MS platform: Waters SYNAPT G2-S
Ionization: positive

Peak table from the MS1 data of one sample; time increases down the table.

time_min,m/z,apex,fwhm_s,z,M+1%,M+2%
13.99,214.104,4.6e2,11,-,-,-
13.99,886.757,3.6e2,8,-,-,-
13.99,734.564,3.3e2,17,-,-,-
13.99,268.128,3.2e2,15,-,-,-
13.99,458.287,3.1e2,2,-,-,-
13.99,396.213,2.6e2,7,-,-,-
14.00,551.520,5.8e2,8,-,-,-
14.00,313.273,4.9e2,24,-,-,-
14.00,661.496,4.4e2,7,-,-,-
14.00,166.128,3.8e2,40,-,-,-
14.00,689.556,3.7e2,18,-,-,-
14.00,429.094,3.3e2,5,-,-,-
14.00,721.532,3.1e2,6,-,-,-
14.00,230.136,3.0e2,8,-,-,-
14.00,841.325,3.0e2,4,-,-,-
14.00,677.512,2.7e2,5,-,-,-
14.01,719.566,5.9e2,7,-,-,-
14.01,218.138,4.2e2,9,-,-,-
14.01,68.042,3.9e2,13,-,-,-
14.01,365.208,3.7e2,45,-,-,-
14.01,229.139,3.4e2,27,-,-,-
14.01,186.072,2.9e2,11,-,-,-
14.01,399.330,2.7e2,10,-,-,-
14.01,703.577,2.6e2,5,-,-,-
14.01,675.531,2.6e2,5,-,-,-
14.01,401.347,2.5e2,8,-,-,-
14.01,503.215,2.4e2,2,-,-,-
14.01,865.737,4.1e2,10,-,-,-
14.01,233.146,3.6e2,11,-,-,-
14.01,707.507,2.7e2,8,-,-,-
14.01,176.113,2.5e2,10,-,-,-
14.05,453.794,6.4e2,6,-,-,-
14.05,139.091,6.1e2,9,-,-,-
14.05,355.073,5.7e2,7,-,-,-
14.05,243.133,4.9e2,11,-,-,-
14.05,712.542,4.3e2,7,-,-,-
14.05,160.080,4.3e2,19,-,-,-
14.05,166.091,3.8e2,39,-,-,-
14.05,164.075,3.5e2,17,-,-,-
14.05,227.100,3.3e2,32,-,-,-
14.05,162.095,3.2e2,8,-,-,-
14.05,217.099,3.1e2,9,-,-,-
14.05,113.957,3.0e2,8,-,-,-
14.05,615.469,3.0e2,8,-,-,-
14.05,139.117,2.4e2,10,-,-,-
14.07,231.132,5.4e2,13,-,-,-
14.07,191.087,3.4e2,10,-,-,-
14.08,83.053,4.4e2,13,-,-,-
14.08,258.144,4.2e2,10,-,-,-
14.08,817.577,3.2e2,7,-,-,-
14.08,247.164,3.1e2,10,-,-,-
14.08,225.107,2.6e2,3,-,-,-
14.08,751.507,2.4e2,4,-,-,-
14.08,133.069,2.4e2,2,-,-,-
14.09,442.312,3.3e2,8,-,-,-
14.09,479.283,3.0e2,2,-,-,-
14.09,701.428,2.8e2,2,-,-,-
14.10,271.094,4.9e2,12,-,-,-
14.10,427.288,4.6e2,12,-,-,-
14.10,203.102,4.3e2,10,-,-,-
14.10,840.666,4.2e2,3,-,-,-
14.10,350.256,3.4e2,25,-,-,-
14.10,681.602,3.2e2,11,-,-,-
14.10,197.124,3.0e2,7,-,-,-
14.10,113.100,2.7e2,7,-,-,-
14.10,947.241,2.7e2,4,-,-,-
14.10,154.091,2.6e2,5,-,-,-
14.10,121.056,2.4e2,13,-,-,-
14.11,611.595,5.7e2,7,-,-,-
14.11,659.416,4.0e2,3,-,-,-
14.11,183.107,3.9e2,6,-,-,-
14.11,469.338,3.8e2,33,-,-,-
14.11,905.751,3.5e2,9,-,-,-
14.11,332.332,3.0e2,7,-,-,-
14.11,209.100,2.7e2,4,-,-,-
14.11,228.265,5.7e2,11,-,-,-
14.11,191.139,4.7e2,6,-,-,-
14.11,162.073,4.5e2,5,-,-,-
14.11,723.085,3.5e2,4,-,-,-
14.11,270.145,3.4e2,15,-,-,-
14.11,577.218,2.9e2,7,-,-,-
14.11,717.586,2.8e2,8,-,-,-
14.11,703.480,2.6e2,13,-,-,-
14.11,735.533,2.6e2,2,-,-,-
14.12,706.534,4.9e2,9,-,-,-
14.12,301.073,4.9e2,6,-,-,-
14.12,396.214,4.2e2,7,-,-,-
14.12,649.464,3.5e2,31,-,-,-
14.12,430.393,3.3e2,5,-,-,-
14.12,597.100,3.2e2,8,-,-,-
14.12,703.568,2.9e2,4,-,-,-
14.12,733.524,2.8e2,14,-,-,-
14.12,705.490,2.6e2,5,-,-,-
14.12,647.500,2.5e2,3,-,-,-
14.12,341.197,2.5e2,3,-,-,-
14.12,822.683,2.4e2,5,-,-,-
14.12,731.602,2.4e2,3,-,-,-
14.12,113.053,2.4e2,4,-,-,-
14.13,551.517,4.3e2,18,-,-,-
14.13,484.264,3.1e2,19,-,-,-
14.13,703.524,4.5e2,6,-,-,-
14.13,658.495,4.0e2,10,-,-,-
14.13,373.186,4.0e2,7,-,-,-
14.13,241.115,3.8e2,8,-,-,-
14.13,293.108,3.8e2,12,-,-,-
14.13,132.049,3.7e2,8,-,-,-
14.13,256.261,3.7e2,6,-,-,-
14.13,119.053,3.2e2,3,-,-,-
14.13,194.088,2.7e2,4,-,-,-
14.14,716.579,5.6e2,4,-,-,-
14.14,235.166,5.0e2,10,-,-,-
14.14,125.064,3.2e2,10,-,-,-
14.14,425.333,2.8e2,12,-,-,-
14.16,885.752,5.8e2,6,-,-,-
14.16,722.575,5.7e2,17,-,-,-
14.16,458.282,4.7e2,20,1,45,-
14.16,675.539,4.1e2,28,-,-,-
14.16,457.298,4.1e2,4,-,-,-
14.16,745.562,3.7e2,5,-,-,-
14.16,684.598,3.6e2,13,-,-,-
14.16,678.508,3.3e2,4,-,-,-
14.16,199.175,3.0e2,8,-,-,-
14.16,179.104,2.9e2,6,-,-,-
14.16,780.623,2.9e2,5,-,-,-
14.16,847.686,2.9e2,9,-,-,-
14.16,159.059,2.9e2,5,-,-,-
14.16,312.325,2.8e2,8,-,-,-
14.16,666.661,2.6e2,6,-,-,-
14.17,864.728,4.1e2,20,-,-,-
14.17,254.112,3.5e2,4,-,-,-
14.17,620.526,3.2e2,13,-,-,-
14.17,242.111,2.9e2,10,-,-,-
14.17,636.007,6.3e2,4,2,41,-
14.17,672.550,5.0e2,5,-,-,-
14.17,840.333,4.9e2,4,3,101,-
14.17,217.113,4.6e2,6,-,-,-
14.17,146.974,4.1e2,19,-,-,-
14.17,664.529,4.0e2,6,-,-,-
14.17,731.546,3.8e2,4,-,-,-
14.17,702.526,3.8e2,7,-,-,-
14.17,455.344,3.0e2,21,-,-,-
14.17,946.238,2.7e2,4,-,-,-
14.17,790.628,2.5e2,10,-,-,-
14.18,846.685,5.7e2,7,-,-,-
14.18,948.783,4.7e2,4,-,-,-
14.18,523.484,4.4e2,15,-,-,-
14.18,206.100,3.6e2,8,-,-,-
14.18,611.601,3.4e2,12,-,-,-
14.18,327.204,3.1e2,7,-,-,-
14.18,354.287,2.8e2,13,-,-,-
14.18,255.132,2.8e2,2,-,-,-
14.18,479.283,2.7e2,9,-,-,-
14.18,154.110,2.7e2,6,-,-,-
14.18,281.099,2.6e2,6,-,-,-
14.19,193.102,3.2e2,10,-,-,-
14.19,902.720,3.0e2,3,-,-,-
14.19,85.068,2.9e2,5,-,-,-
14.19,335.128,2.6e2,10,-,-,-
14.19,865.740,2.5e2,7,-,-,-
14.19,723.076,5.3e2,17,-,-,-
14.19,720.547,4.6e2,10,-,-,-
14.19,717.536,3.6e2,6,-,-,-
14.19,288.216,3.4e2,2,-,-,-
14.19,419.322,3.2e2,11,-,-,-
14.19,425.328,3.1e2,4,-,-,-
14.19,722.582,3.1e2,5,-,-,-
14.19,752.603,3.0e2,10,-,-,-
14.19,625.486,2.9e2,13,-,-,-
14.19,233.111,2.9e2,4,-,-,-
14.19,490.222,2.9e2,7,-,-,-
14.19,507.207,2.7e2,4,-,-,-
14.19,128.111,2.7e2,8,-,-,-
14.19,746.558,2.6e2,7,-,-,-
14.19,904.770,2.6e2,4,-,-,-
14.21,442.307,3.9e2,24,-,-,-
14.21,250.176,3.8e2,5,-,-,-
14.21,661.521,2.8e2,6,-,-,-
14.21,275.162,2.4e2,3,-,-,-
14.21,823.347,6.0e2,25,-,-,-
14.21,787.623,3.2e2,7,-,-,-
14.21,748.589,2.9e2,4,-,-,-
14.21,245.148,2.6e2,8,-,-,-
14.22,628.517,6.1e2,8,-,-,-
14.22,841.328,4.4e2,15,-,-,-
14.22,273.166,3.7e2,3,-,-,-
14.22,721.548,3.5e2,8,-,-,-
14.22,903.757,3.1e2,3,-,-,-
14.22,135.085,3.1e2,5,-,-,-
14.22,637.425,2.8e2,3,-,-,-
14.22,363.313,2.5e2,10,-,-,-
14.23,624.487,6.1e2,5,-,-,-
14.23,369.354,3.3e2,5,-,-,-
14.23,507.194,2.6e2,6,-,-,-
14.23,523.489,2.5e2,6,-,-,-
14.24,189.108,4.9e2,7,-,-,-
14.24,692.515,4.3e2,8,-,-,-
14.24,243.131,4.2e2,10,-,-,-
14.24,357.242,3.7e2,29,-,-,-
14.24,332.332,3.7e2,16,-,-,-
14.24,722.565,3.3e2,3,-,-,-
